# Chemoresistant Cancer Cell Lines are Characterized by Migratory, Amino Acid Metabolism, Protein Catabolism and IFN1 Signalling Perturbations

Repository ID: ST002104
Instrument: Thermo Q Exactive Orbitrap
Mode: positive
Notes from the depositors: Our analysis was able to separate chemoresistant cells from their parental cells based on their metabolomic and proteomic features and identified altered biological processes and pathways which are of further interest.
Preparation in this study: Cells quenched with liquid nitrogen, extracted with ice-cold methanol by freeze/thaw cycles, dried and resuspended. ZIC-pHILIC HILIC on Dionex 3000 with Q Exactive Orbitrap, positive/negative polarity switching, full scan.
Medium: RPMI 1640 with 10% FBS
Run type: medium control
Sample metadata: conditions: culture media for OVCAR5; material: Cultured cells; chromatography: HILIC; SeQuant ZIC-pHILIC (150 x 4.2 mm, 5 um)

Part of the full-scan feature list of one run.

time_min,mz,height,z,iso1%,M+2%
16.11,146.957,6.5e5,-,-,-
16.11,709.933,5.9e5,-,-,-
16.11,1112.806,4.8e5,-,-,-
16.13,507.919,3.2e6,-,-,-
16.13,416.860,3.0e6,-,-,-
16.13,311.964,2.3e6,-,-,-
16.13,392.915,2.3e6,-,-,-
16.13,145.001,2.1e6,-,-,-
16.13,801.848,1.9e6,-,-,-
16.13,213.988,1.5e6,-,-,-
16.13,399.875,1.1e6,-,-,-
16.13,147.000,8.9e5,-,-,-
16.13,456.825,8.4e5,-,-,-
16.13,686.845,7.5e5,-,-,-
16.13,218.943,6.6e5,-,-,-
16.13,1193.755,4.9e5,-,-,-
16.14,433.887,1.5e6,-,-,-
16.14,140.011,1.2e6,-,-,-
16.14,401.874,7.4e5,-,-,-
16.14,514.838,6.6e5,-,-,-
16.14,784.824,5.5e5,-,-,-
16.16,353.921,1.0e6,-,-,-
16.17,621.318,1.2e6,-,-,-
16.17,256.928,1.2e6,-,-,-
16.17,617.948,8.2e5,-,-,-
16.17,610.850,5.6e5,-,-,-
16.17,120.966,4.7e5,-,-,-
16.19,415.777,2.6e6,-,-,-
16.19,146.993,1.6e6,-,-,-
16.19,336.894,1.4e6,-,-,-
16.19,146.933,6.3e5,-,-,-
16.19,708.825,5.4e5,-,-,-
16.23,146.990,2.3e6,-,-,-
16.25,145.005,1.8e6,-,-,-
16.28,211.913,6.1e5,-,-,-
16.28,100.112,4.8e5,-,-,-
16.31,164.074,1.2e6,-,-,-
16.31,656.883,4.7e5,-,-,-
16.33,285.021,2.4e6,-,-,-
16.34,385.073,7.9e5,-,-,-
16.36,481.055,6.3e5,-,-,-
16.36,120.012,6.1e5,-,-,-
16.37,331.254,1.3e6,-,-,-
16.37,180.086,5.0e5,-,-,-
16.37,285.743,5.0e5,-,-,-
16.39,249.045,8.9e5,-,-,-
16.39,215.114,8.8e5,-,-,-
16.39,472.377,5.7e5,-,-,-
16.39,258.110,4.9e5,-,-,-
16.40,144.967,2.0e6,-,-,-
16.40,308.091,7.3e5,-,-,-
16.42,145.028,1.2e6,-,-,-
16.42,100.112,5.7e5,-,-,-
16.43,391.284,7.0e5,-,-,-
16.43,309.129,6.7e5,-,-,-
16.43,147.029,5.2e5,-,-,-
16.45,144.962,2.7e6,-,-,-
16.45,413.288,7.5e5,-,-,-
16.45,194.084,5.8e5,-,-,-
16.45,88.076,5.3e5,-,-,-
16.48,147.026,5.8e5,-,-,-
16.49,296.097,2.8e6,1,14,-
16.51,120.982,9.1e5,-,-,-
16.54,144.963,2.4e6,-,-,-
16.54,146.960,1.2e6,-,-,-
16.54,147.004,8.5e5,-,-,-
16.55,144.998,2.7e6,-,-,-
16.55,146.996,1.2e6,-,-,-
16.57,278.910,7.9e5,-,-,-
16.57,122.980,4.9e5,-,-,-
16.58,277.229,8.8e5,-,-,-
16.63,176.962,1.2e6,-,-,-
16.63,436.879,8.2e5,-,-,-
16.64,340.217,6.5e5,-,-,-
16.66,144.970,3.2e6,-,-,-
16.66,146.968,1.3e6,-,-,-
16.66,146.971,9.5e5,-,-,-
16.66,245.077,8.4e5,-,-,-
16.66,422.744,5.4e5,-,-,-
16.68,147.978,1.6e6,-,-,-
16.68,351.752,9.9e5,-,-,-
16.68,262.038,5.9e5,-,-,-
16.69,291.130,6.9e5,-,-,-
16.71,358.876,5.6e5,-,-,-
16.74,230.066,6.7e5,-,-,-
16.74,424.741,4.9e5,-,-,-
16.77,171.149,5.3e5,-,-,-
16.80,203.053,5.2e5,-,-,-
16.83,218.125,2.2e6,-,-,-
16.84,144.959,1.7e6,-,-,-
16.89,114.092,6.3e5,-,-,-
16.90,309.166,2.4e6,-,-,-
16.90,144.963,1.9e6,-,-,-
16.90,504.709,6.5e5,-,-,-
16.90,363.169,5.2e5,-,-,-
16.92,324.826,4.7e5,-,-,-
16.93,441.145,1.5e6,-,-,-
16.93,293.182,1.2e6,-,-,-
16.93,347.180,1.1e6,-,-,-
16.93,548.260,7.0e5,-,-,-
16.95,475.326,2.0e6,1,33,-
16.95,145.025,8.1e5,-,-,-
16.95,173.140,6.2e5,-,-,-
16.95,162.076,5.3e5,-,-,-
16.95,150.112,4.8e5,-,-,-
16.96,217.130,6.8e5,-,-,-
17.02,296.153,1.4e6,-,-,-
17.02,240.925,1.1e6,-,-,-
17.04,277.103,1.9e6,-,-,-
17.04,600.406,6.1e5,-,-,-
17.07,194.117,1.7e6,-,-,-
17.07,273.923,5.1e5,-,-,-
17.10,681.516,1.3e6,-,-,-
17.12,338.902,6.4e5,-,-,-
17.12,225.131,5.7e5,-,-,-
17.13,471.375,3.0e6,1,21,-
17.13,145.003,1.9e6,-,-,-
17.13,147.000,9.0e5,-,-,-
17.13,165.088,5.9e5,-,-,-
17.13,300.204,5.2e5,-,-,-
17.13,322.867,4.8e5,-,-,-
17.15,144.964,1.9e6,-,-,-
17.15,370.073,1.4e6,-,-,-
17.15,145.005,1.3e6,-,-,-
17.15,146.961,7.6e5,-,-,-
17.15,195.122,6.7e5,-,-,-
17.15,146.935,5.4e5,-,-,-
17.18,116.071,6.9e5,-,-,-
17.19,224.128,2.7e6,-,-,-
17.19,171.113,2.2e6,-,-,-
17.19,257.151,9.2e5,-,-,-
17.19,148.061,5.1e5,-,-,-
17.21,453.845,2.1e6,-,-,-
17.21,120.066,1.3e6,-,-,-
17.21,157.074,6.2e5,-,-,-
17.21,212.116,5.8e5,-,-,-
17.22,204.056,2.2e6,-,-,-
17.22,442.147,1.5e6,-,-,-
17.22,256.928,5.6e5,-,-,-
17.22,318.129,5.3e5,-,-,-
17.24,405.191,7.0e5,-,-,-
17.25,279.159,5.5e5,-,-,-
17.27,110.071,2.1e6,-,-,-
17.27,144.958,1.6e6,-,-,-
17.27,146.957,6.8e5,-,-,-
17.28,144.966,1.6e6,-,-,-
17.28,214.100,8.1e5,-,-,-
17.28,205.057,5.4e5,-,-,-
17.31,146.963,7.4e5,-,-,-
17.34,95.060,7.1e5,-,-,-
17.36,234.077,2.8e6,-,-,-
17.36,170.092,2.5e6,-,-,-
17.36,288.253,1.1e6,-,-,-
17.36,697.540,9.8e5,-,-,-
17.36,323.011,6.7e5,-,-,-
17.36,185.154,5.4e5,-,-,-
17.36,198.944,5.2e5,-,-,-
17.36,219.027,5.0e5,-,-,-
17.36,146.935,5.0e5,-,-,-
17.37,150.113,4.8e5,-,-,-
17.39,245.161,9.4e5,-,-,-
17.39,504.708,4.7e5,-,-,-
17.40,144.973,3.0e6,-,-,-
17.42,138.055,1.2e6,-,-,-
17.43,144.966,1.5e6,-,-,-
17.45,300.108,1.6e6,-,-,-
17.45,356.279,7.9e5,-,-,-
17.45,380.858,5.6e5,-,-,-
17.46,144.937,1.2e6,-,-,-
17.46,342.265,4.7e5,-,-,-
17.48,145.002,2.4e6,-,-,-
17.48,144.959,1.6e6,-,-,-
17.48,147.000,1.0e6,-,-,-
17.48,146.964,6.9e5,-,-,-
17.50,104.071,1.3e6,-,-,-
17.50,281.820,1.1e6,-,-,-
17.50,146.971,9.9e5,-,-,-
17.50,478.835,6.5e5,-,-,-
17.54,232.191,4.7e5,-,-,-
17.56,145.005,8.5e5,-,-,-
17.59,145.007,8.9e5,-,-,-
17.62,144.960,1.6e6,-,-,-
17.65,276.156,5.7e5,-,-,-
17.69,144.934,9.4e5,-,-,-
17.69,233.124,9.1e5,-,-,-
17.69,331.756,7.8e5,-,-,-
17.69,476.329,5.9e5,-,-,-
17.69,343.305,5.0e5,-,-,-
17.69,349.766,4.9e5,-,-,-
17.71,123.055,8.3e5,-,-,-
17.74,229.181,6.7e5,-,-,-
17.75,325.849,1.4e6,-,-,-
17.75,100.112,6.7e5,-,-,-
17.77,146.996,7.8e5,-,-,-
17.77,462.350,6.2e5,-,-,-
17.77,175.119,5.1e5,-,-,-
17.78,152.585,7.4e5,-,-,-
17.80,144.962,1.9e6,-,-,-
17.80,146.961,8.3e5,-,-,-
17.80,209.165,7.0e5,-,-,-
17.82,144.959,1.5e6,-,-,-
17.82,195.106,1.2e6,-,-,-
17.85,142.948,2.3e6,-,-,-
17.88,171.149,5.4e5,-,-,-
17.89,455.349,2.2e6,-,-,-
17.89,323.850,1.2e6,-,-,-
17.89,100.112,6.2e5,-,-,-
17.89,225.132,5.0e5,-,-,-
17.91,331.254,1.5e6,-,-,-
17.94,145.001,2.8e6,-,-,-
17.94,147.000,1.3e6,-,-,-
17.94,146.965,8.9e5,-,-,-
17.94,146.958,8.0e5,-,-,-
17.94,418.291,5.7e5,-,-,-
17.94,122.980,4.7e5,-,-,-
17.95,104.959,7.3e5,-,-,-
17.95,119.090,6.5e5,-,-,-
17.95,200.120,6.3e5,-,-,-
17.97,328.842,1.6e6,-,-,-
17.97,151.862,5.6e5,-,-,-
17.97,217.107,4.8e5,-,-,-
17.98,145.006,1.1e6,-,-,-
17.98,139.050,4.7e5,-,-,-
18.00,262.907,1.1e6,-,-,-
18.01,146.996,8.8e5,-,-,-
18.03,146.971,1.1e6,-,-,-
18.03,128.954,6.1e5,-,-,-
18.03,360.884,4.8e5,-,-,-
18.04,333.811,7.3e5,-,-,-
18.06,144.957,1.0e6,-,-,-
18.06,90.091,6.0e5,-,-,-
18.07,112.087,1.8e6,-,-,-
18.09,259.025,1.3e6,-,-,-
18.09,276.196,1.3e6,-,-,-
18.09,701.492,7.4e5,-,-,-
18.10,144.962,3.0e6,-,-,-
18.10,146.960,1.4e6,-,-,-
18.10,147.004,1.3e6,-,-,-
18.10,165.088,6.6e5,-,-,-
18.12,100.112,5.5e5,-,-,-
18.13,232.191,5.7e5,-,-,-
18.15,351.250,2.0e6,-,-,-
18.15,147.000,1.2e6,-,-,-
18.17,145.026,1.0e6,-,-,-
18.17,349.766,5.3e5,-,-,-
18.21,340.302,6.3e5,-,-,-
18.21,343.306,5.6e5,-,-,-
18.21,146.935,5.0e5,-,-,-
18.23,144.965,1.9e6,-,-,-
18.23,146.962,7.8e5,-,-,-
18.24,300.204,6.5e5,-,-,-
18.26,164.930,8.4e5,-,-,-
18.27,261.023,6.8e5,-,-,-
18.29,145.002,2.7e6,-,-,-
18.29,144.959,2.4e6,-,-,-
18.29,212.897,1.0e6,-,-,-
18.29,246.876,9.6e5,-,-,-
18.29,335.809,4.9e5,-,-,-
18.30,341.764,2.2e6,-,-,-
18.30,210.899,1.2e6,-,-,-
18.30,192.139,7.1e5,-,-,-
18.41,145.005,2.5e6,-,-,-
18.41,422.744,5.3e5,-,-,-
18.42,383.217,4.8e5,-,-,-
18.44,244.878,2.0e6,-,-,-
18.44,196.884,1.1e6,-,-,-
18.44,146.996,1.0e6,-,-,-
18.44,424.742,4.9e5,-,-,-
18.45,144.963,2.7e6,-,-,-
18.45,145.007,1.8e6,-,-,-
18.45,146.960,1.2e6,-,-,-
18.50,144.936,1.1e6,-,-,-
18.53,223.966,4.9e5,-,-,-
18.55,238.915,1.1e6,-,-,-
18.55,146.964,6.5e5,-,-,-
18.56,283.818,1.4e6,-,-,-
18.56,131.962,7.2e5,-,-,-
18.58,144.967,1.4e6,-,-,-
18.58,100.112,6.8e5,-,-,-
18.59,146.958,8.3e5,-,-,-
18.62,145.005,2.3e6,-,-,-
18.62,201.984,2.1e6,-,-,-
18.62,242.881,1.9e6,-,-,-
18.62,147.003,1.1e6,-,-,-
18.65,146.971,9.0e5,-,-,-
18.65,219.010,4.9e5,-,-,-
18.68,308.091,6.1e5,-,-,-
18.68,132.065,5.7e5,-,-,-
18.68,258.110,4.8e5,-,-,-
18.71,230.990,1.6e6,-,-,-
18.71,407.043,1.1e6,-,-,-
18.71,334.965,4.9e5,-,-,-
18.73,142.939,7.4e5,-,-,-
18.74,238.092,1.0e6,-,-,-
18.74,175.024,1.0e6,-,-,-
18.74,297.057,4.8e5,-,-,-
18.76,193.034,2.1e6,-,-,-
18.76,144.963,1.7e6,-,-,-
18.76,147.028,1.3e6,-,-,-
18.76,295.974,8.8e5,-,-,-
18.76,146.960,7.4e5,-,-,-
18.77,139.003,9.9e5,-,-,-
18.77,129.018,9.3e5,-,-,-
18.77,137.983,5.2e5,-,-,-
18.77,297.971,5.2e5,-,-,-
18.80,133.028,1.2e6,-,-,-
18.82,248.022,1.0e6,-,-,-
18.83,212.116,5.4e5,-,-,-
18.87,145.001,1.5e6,-,-,-
18.87,147.028,9.1e5,-,-,-
18.87,146.999,6.9e5,-,-,-
18.87,252.977,6.6e5,-,-,-
18.88,144.957,8.0e5,-,-,-
18.90,146.968,9.8e5,-,-,-
18.93,145.005,1.4e6,-,-,-
18.94,285.817,7.0e5,-,-,-
18.96,144.962,2.0e6,-,-,-
18.96,146.960,9.1e5,-,-,-
18.97,144.998,1.9e6,-,-,-
18.97,146.996,8.2e5,-,-,-
18.99,334.965,5.4e5,-,-,-
19.00,407.043,1.1e6,-,-,-
19.00,100.112,7.7e5,-,-,-
19.02,257.151,8.6e5,-,-,-
19.02,171.149,5.1e5,-,-,-
19.03,145.027,1.1e6,-,-,-
19.05,230.990,2.4e6,-,-,-
19.05,145.001,2.0e6,-,-,-
19.05,234.077,1.8e6,-,-,-
19.05,146.999,9.0e5,-,-,-
19.06,132.065,5.3e5,-,-,-
19.08,236.998,9.2e5,-,-,-
19.09,337.172,8.2e5,-,-,-
19.11,106.086,1.3e6,-,-,-
19.11,300.204,6.8e5,-,-,-
19.14,146.933,5.2e5,-,-,-
19.14,151.097,5.1e5,-,-,-
19.18,110.071,1.1e6,-,-,-
19.18,144.935,9.4e5,-,-,-
19.21,696.537,1.9e6,-,-,-
19.21,351.250,1.9e6,-,-,-
19.21,157.080,1.7e6,-,-,-
19.21,147.000,7.8e5,-,-,-
19.23,475.326,1.8e6,-,-,-
19.23,146.964,6.6e5,-,-,-
19.29,144.103,4.7e5,-,-,-
19.31,146.961,1.1e6,-,-,-
19.32,272.233,9.9e5,-,-,-
19.34,418.291,5.8e5,-,-,-
19.37,144.973,2.3e6,-,-,-
19.37,145.030,8.2e5,-,-,-
19.40,262.907,5.6e5,-,-,-
19.43,100.112,5.2e5,-,-,-
19.49,250.051,5.5e5,-,-,-
19.50,146.996,8.9e5,-,-,-
19.50,147.004,4.8e5,-,-,-
19.52,259.025,8.9e5,-,-,-
19.53,387.249,1.1e6,-,-,-
19.58,145.001,2.0e6,-,-,-
19.58,144.966,1.6e6,-,-,-
19.59,146.968,1.3e6,-,-,-
19.59,146.964,7.5e5,-,-,-
19.59,476.330,7.3e5,-,-,-
19.59,100.112,6.1e5,-,-,-
19.59,192.139,5.5e5,-,-,-
19.61,146.985,2.3e6,-,-,-
19.62,375.239,5.2e5,-,-,-
19.64,349.265,1.4e6,-,-,-
19.64,100.112,5.5e5,-,-,-
19.66,340.217,7.9e5,-,-,-
19.66,600.405,6.1e5,-,-,-
19.66,150.112,5.0e5,-,-,-
19.66,343.306,4.7e5,-,-,-
19.69,413.288,7.9e5,-,-,-
19.69,349.766,7.5e5,-,-,-
19.70,374.237,2.7e6,-,-,-
19.70,164.930,7.1e5,-,-,-
19.70,462.350,5.8e5,-,-,-
19.70,145.870,4.8e5,-,-,-
19.73,144.960,1.2e6,-,-,-
19.75,599.401,1.6e6,-,-,-
19.75,88.076,4.8e5,-,-,-
19.76,145.002,2.1e6,-,-,-
19.76,147.000,9.5e5,-,-,-
19.79,142.948,1.3e6,-,-,-
19.81,340.302,5.6e5,-,-,-
19.81,236.998,4.9e5,-,-,-
19.82,498.401,8.5e5,-,-,-
19.82,144.933,6.0e5,-,-,-
19.91,144.959,1.7e6,-,-,-
19.91,146.957,6.3e5,-,-,-
19.98,145.004,1.5e6,-,-,-
19.98,147.003,6.7e5,-,-,-
19.99,340.302,5.4e5,-,-,-
19.99,122.980,5.0e5,-,-,-
20.04,145.029,7.8e5,-,-,-
20.05,145.008,5.4e5,-,-,-
20.10,209.915,5.2e5,-,-,-
20.11,145.004,1.4e6,-,-,-
20.11,147.003,6.1e5,-,-,-
